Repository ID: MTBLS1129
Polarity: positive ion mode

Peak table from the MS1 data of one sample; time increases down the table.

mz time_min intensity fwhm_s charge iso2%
274.171 7.24 5.1e3 3 - -
703.570 7.24 5.0e3 18 1 -
604.198 7.24 4.3e3 5 - -
479.244 7.24 4.1e3 4 - -
565.264 7.24 4.0e3 9 - -
273.663 7.24 3.5e3 4 - -
909.537 7.24 3.4e3 13 1 -
283.137 7.24 5.2e3 3 - -
274.673 7.25 4.6e3 5 - -
444.436 7.25 3.8e3 4 - -
379.283 7.25 3.6e3 3 - -
733.406 7.25 4.4e3 3 1 -
341.304 7.26 1.7e4 12 1 -
564.262 7.26 1.1e4 10 - -
401.265 7.26 3.2e3 3 - -
197.172 7.26 1.8e4 298 - -
282.638 7.26 1.2e4 3 - -
354.284 7.26 4.7e3 22 - -
282.277 7.26 3.4e3 3 - -
445.122 7.26 3.2e3 2 - -
485.112 7.27 1.6e4 3 1 27
104.106 7.27 7.9e3 6 - -
374.302 7.27 4.3e3 4 - -
163.097 7.27 2.9e3 46 - -
359.242 7.27 2.9e3 4 - -
752.526 7.28 4.2e3 5 - -
317.177 7.28 1.4e4 4 1 -
335.151 7.28 8.0e3 3 - -
546.485 7.28 6.0e3 4 - -
508.303 7.29 1.7e4 7 - -
570.276 7.29 3.9e3 14 - -
301.200 7.29 3.5e3 3 - -
385.164 7.29 2.8e3 3 - -
421.270 7.29 8.6e3 17 - -
494.322 7.29 5.2e3 3 - -
528.317 7.29 3.7e3 7 - -
582.235 7.29 3.3e3 3 - -
280.095 7.30 3.3e3 7 - -
128.019 7.30 3.3e3 10 - -
582.230 7.30 3.3e3 12 - -
